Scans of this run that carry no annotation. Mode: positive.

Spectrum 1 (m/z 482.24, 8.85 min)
433.1868  100
415.1711  98
355.1546  83
387.1816  67
373.1668  54
327.1594  54
107.0856  50
295.1330  49
465.2150  46
447.3434  46
81.0702  44
95.0857  44
391.1749  42
149.0958  41
121.1016  41
267.1387  41
133.1013  41
109.0650  41

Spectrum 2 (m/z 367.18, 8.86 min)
251.0473  100
229.1228  81
187.1118  77
215.1072  71
275.1283  69
307.1541  68
335.1494  67
289.1437  66
257.1179  66
159.1168  66
119.0857  66
107.0857  65
133.1012  65
173.0962  64
183.1172  58
247.1328  56
201.1277  56
145.1015  52

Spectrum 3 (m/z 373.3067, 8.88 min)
115.0867  100
130.0864  22
355.2960  22
373.3071  21
323.2700  11
341.2803  11
356.2799  9
172.0971  6
97.0762  5
338.2690  5
337.2858  5
256.2273  5
305.2581  4
129.1021  4
147.1129  4
111.0442  3
119.0858  3
187.0966  3

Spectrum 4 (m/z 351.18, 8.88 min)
319.2270  100
319.1538  65
273.1487  64
171.1169  50
241.1230  47
231.1379  44
199.1119  44
259.1335  44
213.1282  43
185.1327  39
159.1170  38
333.1698  38
301.1433  37
245.1542  36
119.0858  35
157.1013  35
135.0806  35
145.1013  34

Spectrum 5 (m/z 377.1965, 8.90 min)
377.1956  100
345.1697  55
299.1642  47
285.1482  45
327.1596  41
239.1435  33
257.1540  33
243.1384  32
271.1690  31
119.0856  30
267.1385  30
317.1756  29
359.1859  29
281.1535  27
121.1013  27
105.0701  26
187.1116  26
257.1169  26

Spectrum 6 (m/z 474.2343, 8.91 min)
425.1826  100
393.1516  65
333.1340  62
315.1229  60
407.1642  57
273.1123  57
287.1278  52
347.1494  52
375.1439  50
365.1612  49
181.0862  48
447.3474  47
217.0867  43
245.1170  41
107.0856  40
361.1275  40
227.1085  39
255.1010  37

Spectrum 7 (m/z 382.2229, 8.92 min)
347.1859  100
365.1973  80
113.0598  57
333.1702  44
287.1641  35
315.1590  30
305.1747  28
245.1536  23
301.1798  21
259.1698  21
319.1903  19
273.1489  19
269.1537  18
227.1437  17
382.2199  16
323.1851  16
161.1329  15
255.1386  15

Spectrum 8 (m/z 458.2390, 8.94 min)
409.1922  100
377.1615  78
391.1755  75
331.1538  72
349.1648  68
100.1121  64
271.1332  63
359.1490  60
317.1387  57
299.1278  53
409.1460  52
349.1311  52
257.1177  49
363.1836  47
81.0702  45
289.1431  45
303.1234  42
261.1119  42

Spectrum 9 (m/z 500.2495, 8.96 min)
451.2018  100
373.1662  98
313.1436  87
433.1870  86
341.1391  84
419.1703  68
401.1584  66
391.1758  65
331.1548  62
299.1281  59
193.1222  58
109.0650  58
271.1330  57
285.1121  56
359.1494  54
133.1014  53
327.1230  50
387.1834  49

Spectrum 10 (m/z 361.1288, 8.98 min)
105.0336  100
253.0861  24
115.0755  20
193.0497  18
149.0599  13
175.0392  12
361.1273  12
215.0704  10
251.0912  10
137.0235  7
97.0649  6
129.0547  5
87.0442  4
91.0390  2

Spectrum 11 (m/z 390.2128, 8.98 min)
187.0963  100
373.1857  64
111.0440  61
129.0545  24
169.0859  19
101.0596  18
227.1278  12
83.0492  9
245.1382  8
147.0651  6
95.0855  3
85.0284  3
141.0908  2
123.0803  2

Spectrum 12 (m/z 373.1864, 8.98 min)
187.0965  100
111.0440  79
129.0546  34
101.0597  30
373.1860  27
169.0860  19
83.0493  17
227.1279  11
147.0652  8
245.1383  5
95.0855  4
141.0909  3
85.0285  3
123.0804  3

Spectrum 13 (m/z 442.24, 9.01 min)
393.1463  100
393.1996  91
315.1593  81
347.1862  81
375.1804  71
333.1696  68
343.1541  63
361.1672  58
255.1387  56
333.1326  56
119.0857  53
273.1127  52
407.2061  52
301.1435  51
365.1591  50
287.1279  50
315.1227  50
287.1637  46

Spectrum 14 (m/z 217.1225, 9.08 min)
97.1013  100
161.0600  83
125.0962  77
217.1227  49
171.1022  41
157.1225  40
139.1119  34
203.1278  28
83.0858  28
107.0856  17
153.0913  17
157.1022  12
135.0804  10
93.0700  9
171.1170  9
143.0856  7
81.0703  6
185.1179  6

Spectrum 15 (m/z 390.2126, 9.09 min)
187.0966  100
373.1862  99
111.0441  59
169.0861  19
129.0547  15
101.0598  15
227.1280  13
245.1385  9
83.0493  9
95.0856  2
85.0285  2
141.0910  2
147.0652  2
123.0805  2

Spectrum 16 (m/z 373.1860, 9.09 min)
187.0966  100
111.0442  77
373.1863  35
101.0598  23
129.0547  21
169.0861  20
83.0493  14
227.1281  13
245.1384  6
95.0856  4
147.0653  4
85.0286  3
141.0911  3
123.0805  2

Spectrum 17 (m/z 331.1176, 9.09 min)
117.0546  100
281.0807  30
215.0704  29
85.0285  27
105.0336  25
299.0912  12
99.0441  12
137.0234  9
331.1177  6
221.0446  5
253.0860  3
239.0721  2

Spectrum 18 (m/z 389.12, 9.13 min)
389.1188  100
275.0527  18
340.2274  15
311.1625  11
357.1691  9
115.0754  8
133.1011  8
119.0858  8
93.0701  8
121.1013  8
109.0648  7
329.1742  7
297.1471  7
107.0857  7
145.1015  7
251.1457  7
371.1837  7
209.1335  7

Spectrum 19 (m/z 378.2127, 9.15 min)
201.1121  100
111.0441  33
143.0703  14
115.0753  10
83.0492  4
169.0860  4
129.0546  3
97.0648  3
161.0809  3

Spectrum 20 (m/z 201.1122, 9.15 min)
111.0440  100
115.0753  46
129.0545  46
201.1120  35
83.0492  23
143.0702  17
97.0648  13
161.0808  10
169.0859  4
141.0909  3
95.0855  3

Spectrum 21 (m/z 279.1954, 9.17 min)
247.1695  100
201.1640  24
159.1170  23
145.1013  23
205.1589  15
279.1950  14
191.1068  14
205.1227  9
219.1746  6
131.0856  5
119.0857  5
163.1123  3
173.1326  3
219.1390  3
133.1014  3
247.1343  3
107.0857  3
201.1281  3

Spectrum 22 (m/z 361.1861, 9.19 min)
201.1122  100
111.0441  40
129.0547  15
115.0754  14
143.0704  13
161.0810  8
83.0493  5
169.0863  4
97.0649  4
299.2217  3

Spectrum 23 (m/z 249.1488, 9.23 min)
137.0599  100
107.0857  16
81.0702  13
249.1494  11
203.1797  11
133.1013  11
111.0442  9
79.0545  8
109.0650  8
147.1170  8
119.0857  7
203.1433  7
185.1327  7
189.1277  7
161.0964  6
151.0756  5
135.0806  5
213.1277  5

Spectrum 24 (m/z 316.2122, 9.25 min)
267.1593  100
137.0599  50
249.1487  42
281.1750  12
203.1434  9
213.1277  8
107.0856  8
221.1539  7
185.1328  6
111.0441  6
231.1383  5
175.1484  4
81.0702  4
125.0600  3
95.0856  3
119.0858  3
161.0963  3
109.1014  3

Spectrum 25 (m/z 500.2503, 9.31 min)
451.1975  100
419.1667  76
391.1765  69
373.1651  69
359.1494  65
341.1390  60
433.1804  58
313.1432  55
89.0598  51
133.1011  49
239.1489  49
299.1281  48
107.0859  48
133.0860  47
401.1550  45
173.0958  45
229.1230  44
167.0706  42

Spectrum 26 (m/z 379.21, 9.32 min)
202.1159  100
347.1860  93
201.1126  83
305.1388  60
301.1798  59
287.1280  53
329.1753  51
119.0856  50
199.1121  48
93.0700  47
241.1227  47
107.0857  44
259.1331  44
171.1172  43
227.1073  42
283.1695  42
145.1014  42
111.0441  42

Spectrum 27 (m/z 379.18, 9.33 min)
202.1157  100
347.1856  98
201.1125  83
301.1797  63
241.1230  60
287.1276  58
305.1385  57
119.0857  51
199.1117  50
227.1075  48
171.1170  48
133.1013  47
283.1694  46
273.1851  46
107.0855  46
245.1173  46
93.0701  45
157.1013  45

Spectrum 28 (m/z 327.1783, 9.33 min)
98.9844  100
327.1782  81
174.9925  19
277.1799  10
295.1916  4
125.0599  4
133.1013  3
135.1172  3
251.0003  3
147.1170  3
259.1695  2
175.1123  2
81.0702  2
95.0857  2
119.0858  2
121.1014  2
161.0963  2

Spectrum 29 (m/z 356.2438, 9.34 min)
90.0551  100
242.1390  50
85.0286  45
95.0856  31
189.1123  29
249.1849  23
282.2053  23
125.0964  20
307.1538  16
297.2063  15
97.1013  14
123.0805  14
107.0856  13
338.2357  12
193.1589  12
195.1747  12
109.1013  11
121.1014  11

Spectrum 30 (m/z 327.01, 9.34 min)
98.9843  100
174.9925  16
133.1014  4
277.1804  4
217.1228  3
95.0857  3
251.0000  3
203.1068  3
107.0857  2
119.0857  2
189.1276  2
81.0701  2
161.0961  2
157.1013  2

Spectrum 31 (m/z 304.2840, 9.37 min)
118.0864  100
100.0759  20
102.0916  13
286.2789  8
223.1327  6
95.0859  5
256.2655  5
109.1017  4
136.0977  4
287.2058  4
81.0704  4
286.2520  3
121.1019  3
135.1174  3
255.1613  3
107.0856  2

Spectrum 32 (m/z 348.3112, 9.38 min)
348.3122  100
118.0864  45
162.1127  15
88.0758  7
144.1020  6
330.3006  4
201.0758  3
257.1377  3
102.0916  2
100.0758  2
116.1073  2
86.0603  2
331.1921  1
106.0864  1
173.0813  1
85.1013  1
93.0700  1
146.1177  1

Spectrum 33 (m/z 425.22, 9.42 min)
393.1864  100
101.0599  95
88.0217  89
378.1586  85
95.0855  68
149.0959  65
121.1012  64
107.0854  64
119.0855  64
255.1380  63
315.1593  63
93.0700  62
241.1233  62
81.0703  60
157.1012  60
301.1436  59
105.0701  56
145.1008  54

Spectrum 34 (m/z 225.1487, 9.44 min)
165.1277  100
151.1120  55
133.1014  28
147.1171  23
193.1225  17
105.0700  14
225.1468  13
119.0857  11
91.0543  11
165.0912  10
95.0493  9
81.0702  9
109.1013  8
109.0650  7
137.0965  7
100.1122  7
107.0858  7
123.1169  7

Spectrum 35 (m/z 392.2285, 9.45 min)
215.1283  100
161.0812  50
111.0442  50
143.0705  45
115.0755  28
129.0548  24
183.1019  11
83.0494  6
97.0650  5
361.1874  5

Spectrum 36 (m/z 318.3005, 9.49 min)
318.2999  100
88.0758  40
132.1020  24
114.0915  6
300.2924  3
113.0598  2
116.1073  1
86.0966  1
177.0920  1

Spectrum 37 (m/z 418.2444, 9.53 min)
201.1123  100
129.0548  53
111.0442  41
147.0654  29
401.2190  28
183.1019  25
101.0599  19
337.1646  14
329.1595  13
305.1384  10
277.1437  9
245.1176  8
227.1077  7
287.1276  6
369.1555  6
217.1220  6
259.1332  5
273.1125  5

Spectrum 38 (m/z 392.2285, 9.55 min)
215.1282  100
111.0442  16
143.0705  10
161.0812  6
129.0547  6
115.0755  5
83.0493  2

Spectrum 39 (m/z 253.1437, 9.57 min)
179.1069  100
137.0599  50
221.1178  28
253.1431  12
193.1228  11
221.1542  7
175.1121  6
95.0492  6
161.0963  5
203.1068  5
133.1014  5
125.0599  4
95.0856  4
119.0857  4
165.0551  4
239.1280  3
81.0701  3
189.0915  3

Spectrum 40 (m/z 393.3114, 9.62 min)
393.3095  100
375.3011  71
343.2745  53
107.0856  28
95.0857  27
119.0857  26
301.1428  26
89.0599  25
133.1012  24
195.1211  24
213.1277  23
241.1233  23
361.1631  23
255.1383  23
157.1011  22
81.0702  22
171.1167  21
93.0699  20

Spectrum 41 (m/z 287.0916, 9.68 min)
209.0448  100
287.0916  88
105.0337  41
227.0706  8
167.0341  4
197.0600  3
149.0236  3

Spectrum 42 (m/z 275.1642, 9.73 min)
133.1013  100
275.1655  84
243.1380  79
215.1431  73
215.1075  67
201.1275  65
173.0963  55
257.1543  52
145.1015  50
137.0600  47
187.1121  43
173.1324  39
159.1172  39
119.0856  37
105.0701  36
243.1017  33
159.0809  33
201.0910  32

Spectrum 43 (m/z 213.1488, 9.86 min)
111.0443  100
181.1227  56
163.1121  32
135.1171  30
145.1014  24
125.0600  24
107.0857  20
135.0807  16
95.0857  13
93.0701  11
153.1278  7
83.0495  6
85.0651  5
195.1383  5
121.1015  5
81.0701  5
139.0755  5
109.1014  5

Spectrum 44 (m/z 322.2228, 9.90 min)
117.0548  100
171.1382  83
139.1120  7
290.2313  4
111.1170  4
97.1013  3
199.1693  3
245.1174  3

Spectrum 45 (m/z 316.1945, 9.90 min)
215.1106  100
169.1048  96
232.1370  56
186.1314  28
270.1889  13
253.1437  12
135.1170  9
127.0578  8
102.0915  6
157.1049  6
113.0422  5
181.1226  4
93.0700  4
187.1153  3
123.0442  3
235.1331  3
149.0600  3
85.0651  2

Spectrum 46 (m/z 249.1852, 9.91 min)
249.1854  100
213.1642  34
231.1747  22
133.1013  16
189.1280  15
147.1169  15
203.1800  15
189.1640  14
163.1485  14
171.1172  14
175.1121  13
217.1231  13
107.0857  13
119.0857  12
95.0857  11
161.1327  11
121.1015  11
173.1329  11

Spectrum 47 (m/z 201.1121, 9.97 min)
111.0441  100
129.0547  51
115.0754  47
201.1122  41
83.0493  22
143.0704  18
97.0649  13
161.0810  11
169.0861  5
95.0856  3
141.0911  3

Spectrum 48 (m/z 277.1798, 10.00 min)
137.0598  100
111.0442  12
81.0701  12
277.1825  8
231.1747  7
203.1797  6
109.0650  6
161.0963  5
175.1119  5
147.1169  5
249.1851  4
95.0856  4
135.1169  4
149.0963  3
121.1013  3
125.0598  3
213.1640  3
133.1012  3

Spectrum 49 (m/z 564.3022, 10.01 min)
201.1123  100
111.0442  30
387.2020  22
143.0705  11
115.0755  8
169.0862  6
129.0548  5
83.0493  4
161.0811  3
97.0649  3
227.1280  3

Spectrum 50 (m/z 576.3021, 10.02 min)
187.0967  100
559.2758  54
111.0442  43
373.1862  25
169.0862  20
227.1281  20
129.0547  15
101.0598  11
83.0493  7
147.0654  3
413.2170  3
501.2332  3
245.1384  2
95.0855  2
141.0913  2

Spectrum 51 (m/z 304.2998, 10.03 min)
304.2997  100
91.0543  38
212.2375  22

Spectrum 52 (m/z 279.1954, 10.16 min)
149.0234  100
279.1958  60
247.1693  34
163.1118  32
219.1745  24
145.1012  16
229.1588  11
159.1169  11
201.1637  10
191.1066  10
107.0855  8
187.1481  8
193.1223  8
135.1167  8
135.0804  7
261.1849  7
149.0961  7
121.1012  7

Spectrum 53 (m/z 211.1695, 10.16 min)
127.0754  100
211.1693  97
109.1013  60
81.0701  51
95.0856  50
109.0649  48
98.9842  43
165.1640  41
123.1169  34
83.0857  25
85.1014  19
123.0805  18
85.0650  16
97.1013  15
95.0492  10
113.0598  9
137.0962  8
151.1119  7

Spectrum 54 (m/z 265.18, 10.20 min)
233.1538  100
205.1589  29
149.0235  21
265.1820  8
177.0910  7
215.1434  6
149.0963  5
187.1483  5
121.1013  5
173.1326  5
145.1013  4
191.1433  3
177.1638  3
107.0856  3
173.0962  3
119.0856  2
135.0804  2
147.1170  2

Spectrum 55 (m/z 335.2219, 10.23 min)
137.0597  100
303.1957  95
285.1848  22
161.1325  22
81.0700  17
173.1325  16
267.1743  15
95.0855  15
135.0804  15
107.0855  14
239.1795  14
97.0648  14
93.0699  12
159.1169  12
303.2312  12
145.1012  11
123.0804  10
131.0855  10

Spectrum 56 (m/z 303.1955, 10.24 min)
303.1961  100
137.0598  97
97.0649  25
161.1326  22
285.1849  19
135.0805  17
173.1326  16
81.0701  16
95.0856  16
107.0856  14
93.0700  13
267.1744  13
159.1170  12
239.1795  12
119.0856  12
131.0856  12
201.1275  11
145.1012  11

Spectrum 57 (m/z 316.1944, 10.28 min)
169.1046  100
229.1258  31
256.1729  24
127.0576  14
246.1522  13
135.1168  10
186.1311  9
88.0757  7
157.1046  4
93.0699  4
113.0420  3
107.0855  3
197.0995  3
215.1103  2
316.1964  2
141.0732  2

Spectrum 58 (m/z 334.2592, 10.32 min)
299.2216  100
111.0441  31
129.0547  26
187.0966  22
101.0598  19
149.0235  15
147.0653  15
169.0861  6
83.0493  4
178.1591  2
95.0855  2

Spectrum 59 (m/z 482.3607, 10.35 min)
104.1070  100
184.0734  15
482.3608  15
86.0965  11
124.9999  7

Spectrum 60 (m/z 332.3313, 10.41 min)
332.3311  100
91.0543  38
240.2687  25

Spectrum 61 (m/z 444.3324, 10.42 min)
315.1805  100
89.0599  60
121.0649  56
133.0861  50
165.0913  44
427.3059  26
209.1174  18
277.2162  17
233.1903  14
147.0806  10
177.1125  9
93.0700  7
227.1276  5
271.1540  3
87.0442  3
91.0543  3
321.2428  2
149.0964  2

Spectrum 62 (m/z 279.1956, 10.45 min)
247.1696  100
219.1748  65
145.1013  25
251.2007  22
201.1641  20
159.1171  18
233.1903  16
125.0598  15
149.0236  14
95.0857  14
111.0442  13
279.1972  13
121.1013  12
81.0701  12
107.0857  11
135.1169  11
163.1120  10
191.1065  10

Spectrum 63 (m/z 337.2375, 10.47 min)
137.0598  100
305.2110  71
111.0441  13
259.2057  13
277.2162  12
81.0701  9
323.2218  8
95.0856  7
231.2109  7
161.0963  6
147.1170  6
175.1120  6
241.1953  5
161.1326  5
125.0598  5
109.1013  5
149.1327  5
179.1068  4

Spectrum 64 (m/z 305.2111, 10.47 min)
137.0599  100
81.0701  13
111.0442  12
95.0856  8
305.2114  7
109.0650  6
259.2058  6
147.1170  6
161.0964  5
175.1120  5
125.0599  5
109.1013  4
107.0857  4
231.2109  4
161.1327  4
163.1120  4
121.1013  4
277.2162  4

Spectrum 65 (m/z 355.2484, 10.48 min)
305.2111  100
137.0599  90
323.2221  31
277.2162  15
259.2058  14
111.0442  11
95.0857  9
81.0701  9
231.2110  8
161.0963  7
109.1014  6
161.1326  6
147.1170  6
241.1954  6
175.1121  6
125.0598  5
149.1327  5
179.1069  5

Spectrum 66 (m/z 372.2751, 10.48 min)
305.2110  100
137.0598  47
323.2218  21
277.2162  10
259.2058  9
111.0441  7
95.0856  5
81.0701  5
231.2110  5
241.1951  4
147.1168  3
175.1118  3
161.1325  3
161.0962  3
149.1326  3
337.2374  3
143.0705  3
125.0599  3

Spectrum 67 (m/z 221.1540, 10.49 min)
221.1539  100
193.1588  35
165.0913  34
153.0912  27
107.0856  12
203.1434  11
119.0856  10
179.1432  10
161.1324  8
147.0806  8
95.0856  7
133.1012  6
147.1172  6
137.0963  6
185.1326  5
123.0808  5
161.0964  5
105.0701  5

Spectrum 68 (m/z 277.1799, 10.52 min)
277.1801  100
203.1434  80
161.0964  45
221.1176  34
217.1591  18
245.1538  8
147.0807  7
179.1069  7
119.0857  5
135.0806  5
133.1013  5
97.0650  4
175.1121  4
189.0912  4
105.0700  4
143.0857  4
185.1328  4
157.1015  3

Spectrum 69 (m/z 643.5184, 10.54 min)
518.4941  100
500.4836  95
262.2533  72
280.2636  35
81.0702  19
95.0857  17
79.0546  12
83.0858  11
119.0858  10
91.0544  10
97.1014  9
109.1014  8
133.1015  7
94.0653  7
93.0700  7
117.0548  6
105.0699  6
256.2645  6

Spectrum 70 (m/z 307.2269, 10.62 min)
149.0236  100
275.2009  12
247.1697  9
257.1904  6
85.1014  5
247.2061  4
177.1276  4
163.1121  3
159.1171  3
201.1276  3
95.0857  3
173.1328  3
119.0858  3
135.0806  3
145.1014  3
229.1954  3
97.0649  3
107.0857  3

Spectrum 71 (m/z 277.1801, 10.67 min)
137.0600  100
111.0443  14
81.0702  12
277.1803  10
231.1749  8
161.0964  7
203.1798  6
109.0650  6
175.1120  6
147.1171  5
135.1171  5
95.0857  4
249.1853  4
149.0963  4
121.1014  4
107.0857  4
133.1014  4
213.1642  4

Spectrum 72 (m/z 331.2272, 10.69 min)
299.2006  100
281.1905  19
215.1437  18
95.0874  14
105.0718  12
173.0964  11
119.0875  11
169.1015  10
133.1033  10
145.1015  10
263.1800  10
155.0858  10
157.1016  9
201.1278  9
131.0876  9
147.0807  9
81.0717  9
197.1329  9

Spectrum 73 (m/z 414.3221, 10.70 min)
271.1543  100
121.0650  70
89.0599  51
165.0914  47
133.0861  26
85.1014  21
209.1176  13
99.0442  10
93.0701  8
177.1126  7
247.2061  6
147.0806  6
397.2958  6
291.2319  6
183.1019  5
227.1281  3
91.0543  3

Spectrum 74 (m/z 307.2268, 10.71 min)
247.2061  100
275.2008  79
149.0237  20
229.1956  20
173.1328  16
159.1172  12
247.1704  10
191.1434  8
257.2266  6
145.1015  6
107.0857  5
97.0650  5
257.1905  5
179.1433  5
121.1014  5
95.0856  4
119.0858  4
135.1170  4

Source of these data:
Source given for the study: environmental samples
Instrument: Q Exactive
Setting: coral reef, Moorea
Extract: solid-phase extraction (PPL)
Material: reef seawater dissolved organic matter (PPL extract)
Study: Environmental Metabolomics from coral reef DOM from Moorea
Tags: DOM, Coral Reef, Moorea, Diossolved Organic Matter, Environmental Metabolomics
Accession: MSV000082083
